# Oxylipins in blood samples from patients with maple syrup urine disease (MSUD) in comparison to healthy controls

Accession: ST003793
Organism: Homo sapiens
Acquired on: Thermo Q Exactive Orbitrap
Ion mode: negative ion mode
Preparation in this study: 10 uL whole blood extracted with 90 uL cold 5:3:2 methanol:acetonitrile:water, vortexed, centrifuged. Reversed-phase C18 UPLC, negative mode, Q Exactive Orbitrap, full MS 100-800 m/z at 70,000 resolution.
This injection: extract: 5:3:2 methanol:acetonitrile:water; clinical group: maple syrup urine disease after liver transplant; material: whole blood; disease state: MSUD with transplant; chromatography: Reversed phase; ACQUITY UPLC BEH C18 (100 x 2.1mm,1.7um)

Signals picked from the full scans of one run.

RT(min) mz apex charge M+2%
3.91 347.199 2.1e5 1 -
3.91 725.428 1.8e5 1 21
3.91 584.261 1.4e5 1 -
3.91 482.295 1.3e5 - -
3.91 417.265 9.9e4 - -
3.91 193.123 8.9e4 - -
3.91 357.228 7.9e4 - -
3.91 554.310 7.7e4 - -
3.92 509.336 2.6e5 1 -
3.92 249.149 1.2e5 - -
3.92 345.211 1.0e5 - -
3.92 584.358 9.8e4 1 -
3.92 437.291 7.9e4 - -
3.93 167.107 4.3e5 - -
3.93 568.362 2.4e5 - -
3.93 357.183 1.9e5 2 -
3.93 556.325 1.5e5 1 -
3.93 337.133 1.4e5 - -
3.93 474.880 7.3e4 - -
3.93 401.149 7.0e4 - -
3.94 271.192 3.3e5 1 -
3.94 349.203 2.7e5 1 -
3.94 241.181 1.4e5 - -
3.94 466.257 7.6e4 - -
3.94 473.231 7.1e4 - -
3.94 200.858 6.8e4 - -
3.94 283.192 2.5e5 1 -
3.94 266.104 1.9e5 - -
3.94 445.296 1.2e5 - -
3.94 540.295 1.1e5 - -
3.95 597.194 2.1e5 1 -
3.95 287.202 1.4e5 - -
3.95 591.177 1.3e5 1 -
3.95 504.274 1.1e5 - -
3.95 575.199 1.1e5 1 -
3.95 484.269 9.3e4 - -
3.95 605.191 8.3e4 - -
3.95 545.180 8.2e4 - -
3.96 307.192 1.2e5 - -
3.96 253.108 1.2e5 - -
3.96 468.274 1.1e5 - -
3.96 650.330 1.1e5 1 -
3.96 533.333 7.1e4 - -
3.96 249.186 1.3e5 - -
3.97 227.201 2.1e5 - -
3.97 363.254 2.0e5 1 -
3.97 179.143 1.4e5 - -
3.98 403.210 2.1e5 1 -
3.98 416.302 2.0e5 1 -
3.98 359.223 1.3e5 1 -
3.98 607.220 1.2e5 - -
3.99 562.277 4.5e5 1 -
3.99 546.282 1.8e5 - -
3.99 323.223 1.7e5 1 -
3.99 462.964 8.6e4 - -
3.99 389.270 7.7e4 - -
3.99 630.265 6.8e4 - -
3.99 554.310 7.5e4 - -
4.00 325.239 2.3e5 1 -
4.00 437.291 1.8e5 1 -
4.00 584.261 1.3e5 1 -
4.00 613.300 9.4e4 - -
4.00 343.249 8.0e4 - -
4.00 549.307 8.0e4 - -
4.00 377.194 7.2e4 - -
4.00 169.122 9.4e4 - -
4.00 545.333 8.4e4 - -
4.00 257.212 7.1e4 - -
4.01 411.203 2.4e5 1 -
4.01 225.110 1.8e5 - -
4.01 556.326 1.5e5 1 -
4.01 265.166 1.1e5 - -
4.01 287.082 7.8e4 - -
4.02 314.078 2.4e5 - -
4.02 413.255 1.7e5 1 -
4.02 297.047 1.7e5 - -
4.02 315.075 1.6e5 - -
4.02 201.149 1.1e5 - -
4.02 361.203 8.0e4 - -
4.03 520.305 1.2e5 1 -
4.03 277.181 1.1e5 - -
4.03 466.258 7.9e4 - -
4.04 518.290 1.9e5 1 -
4.04 612.292 1.1e5 - -
4.04 564.295 1.0e5 - -
4.04 347.163 7.4e4 - -
4.04 568.362 5.7e5 1 8
4.04 442.318 2.0e5 1 -
4.04 253.217 1.7e5 1 -
4.04 636.351 7.7e4 - -
4.05 279.197 4.1e5 1 -
4.05 468.274 1.2e5 1 -
4.05 405.228 1.2e5 1 -
4.06 135.049 8.1e4 - -
4.06 341.270 7.3e4 - -
4.07 447.276 5.4e5 1 -
4.07 361.239 1.5e5 1 -
4.07 566.347 1.3e5 1 -
4.07 251.165 8.3e4 - -
4.08 432.312 3.4e5 1 -
4.08 215.165 2.6e5 1 -
4.08 449.151 2.1e5 1 30
4.08 418.198 1.5e5 - -
4.08 548.298 8.3e4 - -
4.08 305.212 8.0e4 - -
4.09 397.223 3.3e5 1 -
4.09 291.197 1.0e5 - -
4.09 299.223 1.0e5 - -
4.10 233.155 5.7e5 1 -
4.10 385.308 1.3e5 - -
4.10 604.327 1.1e5 1 -
4.10 554.310 9.6e4 - -
4.10 667.278 9.0e4 1 -
4.10 371.244 8.2e4 - -
4.10 333.208 2.1e5 1 -
4.10 569.172 1.4e5 1 -
4.10 479.320 1.3e5 - -
4.11 514.258 3.3e5 1 -
4.11 591.354 3.2e5 1 -
4.11 549.307 2.0e5 1 -
4.11 556.326 1.5e5 1 -
4.11 303.233 1.1e5 - -
4.11 492.333 8.7e4 - -
4.11 553.212 7.9e4 - -
4.12 391.286 5.0e5 1 -
4.12 281.140 1.3e5 - -
4.12 307.155 1.2e5 - -
4.12 293.213 3.0e5 1 -
4.12 546.282 2.9e5 1 -
4.12 437.291 1.9e5 1 -
4.12 459.274 7.9e4 - -
4.12 363.216 7.0e4 - -
4.13 536.321 3.6e5 1 -
4.13 451.247 1.9e5 1 -
4.13 144.102 1.4e5 - -
4.13 584.260 1.1e5 1 -
4.13 424.344 1.0e5 - -
4.13 576.376 9.5e4 - -
4.13 523.309 8.4e4 - -
4.13 422.328 7.6e4 - -
4.14 608.302 2.8e5 1 -
4.14 337.200 2.1e5 1 -
4.14 257.176 1.8e5 1 -
4.14 477.323 1.5e5 1 -
4.14 325.239 1.3e5 - -
4.14 188.092 9.7e4 - -
4.14 458.305 6.9e4 - -
4.14 169.122 6.8e4 - -
4.15 429.301 2.9e5 1 -
4.15 475.307 2.7e5 1 -
4.15 281.212 1.3e5 1 -
4.15 249.078 9.1e4 - -
4.15 394.237 1.5e5 1 -
4.15 497.168 8.7e4 - -
4.16 534.985 6.1e5 1 -
4.16 315.254 4.2e5 1 -
4.16 506.990 2.6e5 1 -
4.16 487.328 1.7e5 1 -
4.16 442.994 1.3e5 - -
4.16 392.977 1.1e5 - -
4.16 380.221 9.2e4 - -
4.16 407.242 7.4e4 - -
4.18 431.317 1.8e5 1 -
4.18 251.165 1.2e5 - -
4.18 647.316 1.0e5 1 -
4.18 595.386 9.4e4 1 -
4.20 504.310 1.4e5 - -
4.20 444.214 3.9e5 1 -
4.21 648.389 7.7e4 1 -
4.22 482.289 9.2e4 1 -
4.22 480.280 7.9e4 - -
4.22 540.294 1.5e5 1 -
4.22 539.342 1.5e5 1 -
4.22 522.321 8.1e4 - -
4.23 116.920 1.5e5 - -
4.23 529.206 1.3e5 1 -
4.23 316.948 7.3e4 - -
4.23 383.242 7.1e4 - -
4.23 554.310 6.8e4 - -
4.24 319.228 3.8e5 - -
4.24 248.960 1.1e5 - -
4.24 183.138 8.9e4 - -
4.24 494.349 8.3e4 - -
4.25 586.316 1.5e5 - -
4.25 466.258 9.0e4 1 -
4.25 597.022 7.0e4 - -
4.25 437.268 6.8e4 - -
4.26 339.216 8.4e4 - -
4.27 542.289 1.6e5 1 -
4.27 520.305 8.9e4 - -
4.27 341.213 7.0e4 - -
4.28 479.284 3.9e5 1 -
4.28 363.255 3.3e5 1 -
4.28 480.310 1.7e5 - -
4.28 431.140 9.1e4 - -
4.28 580.287 8.8e4 1 -
4.28 215.165 7.7e4 - -
4.28 195.138 2.5e5 1 -
4.28 299.223 1.9e5 1 -
4.28 580.309 1.7e5 1 -
